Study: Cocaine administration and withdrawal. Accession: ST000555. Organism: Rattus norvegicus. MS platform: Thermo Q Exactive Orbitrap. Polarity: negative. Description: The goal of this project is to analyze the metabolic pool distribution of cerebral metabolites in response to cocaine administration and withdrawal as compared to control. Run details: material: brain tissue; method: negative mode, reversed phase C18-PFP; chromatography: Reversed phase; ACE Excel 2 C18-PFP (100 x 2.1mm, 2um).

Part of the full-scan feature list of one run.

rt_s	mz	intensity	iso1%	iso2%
358	927.5	1.2e4	-	-
358	595.5	1.1e4	-	-
358	906.4	1.0e4	-	-
358	85.0	1.0e4	-	-
358	583.7	1.0e4	-	-
358	744.6	9.3e3	54	-
358	714.5	8.8e3	-	-
358	845.8	8.5e3	-	-
358	708.8	6.8e3	-	-
358	424.4	6.5e3	-	-
358	654.5	6.4e3	-	-
358	813.6	6.0e3	-	-
358	105.0	5.4e3	-	-
358	886.1	2.7e4	-	-
358	621.7	2.4e4	-	-
358	956.6	2.1e4	-	-
358	718.6	1.9e4	-	-
358	884.3	1.5e4	-	-
358	394.2	1.3e4	-	-
358	923.3	1.2e4	-	-
358	882.2	9.9e3	-	-
358	764.8	9.2e3	-	-
358	639.3	8.1e3	-	-
358	606.8	7.6e3	-	-
358	699.7	6.8e3	-	-
358	893.2	6.7e3	-	-
358	655.7	6.0e3	-	-
358	451.4	5.8e3	-	-
358	373.0	5.7e3	-	-
359	959.9	2.8e4	58	-
359	976.3	2.2e4	-	-
359	692.4	2.0e4	-	-
359	394.8	1.3e4	-	-
359	691.0	1.2e4	-	-
359	795.2	1.2e4	-	-
359	773.6	1.1e4	-	-
359	992.3	1.1e4	-	-
359	869.4	8.9e3	-	-
359	785.9	8.2e3	-	-
359	493.0	7.3e3	-	-
359	689.7	7.0e3	-	-
359	824.5	6.3e3	-	-
359	383.0	5.3e3	-	-
359	634.8	1.8e4	-	-
359	894.3	1.4e4	-	-
359	665.2	1.3e4	-	-
359	951.8	1.3e4	72	-
359	762.6	1.2e4	-	-
359	685.5	1.0e4	-	-
359	734.7	8.9e3	-	-
359	988.3	8.6e3	-	-
359	172.4	6.7e3	-	-
359	733.5	6.5e3	-	-
359	579.6	6.5e3	-	-
359	335.3	6.3e3	-	-
359	385.3	6.2e3	-	-
359	797.6	5.3e3	-	-
359	665.9	2.5e4	54	-
359	977.0	2.1e4	-	-
359	452.4	1.8e4	32	-
359	953.7	1.4e4	92	-
359	710.5	1.2e4	-	-
359	921.1	1.2e4	-	-
359	407.3	1.0e4	-	-
359	709.6	9.7e3	-	-
359	947.9	9.0e3	-	-
359	996.3	8.1e3	73	-
359	364.5	7.8e3	-	-
359	653.4	7.7e3	-	-
359	814.9	7.5e3	-	-
359	701.8	6.1e3	-	-
360	355.3	3.3e4	-	-
360	899.6	3.3e4	-	-
360	566.3	2.1e4	25	-
360	435.3	2.0e4	38	-
360	604.0	1.7e4	-	-
360	944.0	1.2e4	-	-
360	949.9	1.2e4	-	-
360	535.5	9.3e3	-	-
360	476.6	6.3e3	-	-
360	640.1	5.8e3	-	-
360	352.2	2.5e4	-	-
360	91.0	2.1e4	-	-
360	871.1	1.5e4	-	-
360	686.9	1.4e4	-	-
360	829.6	1.2e4	-	-
360	985.4	8.9e3	-	-
360	680.6	8.2e3	-	-
360	411.4	5.9e3	-	-
360	756.6	5.4e3	-	-
361	983.2	1.3e4	-	-
361	772.7	7.2e3	-	-
361	679.8	6.4e3	-	-
361	751.6	6.3e3	-	-
361	813.8	6.3e3	-	-
361	990.2	2.3e4	-	-
361	674.8	2.0e4	-	-
361	972.4	1.9e4	-	-
361	351.5	1.7e4	-	-
361	792.9	1.6e4	43	-
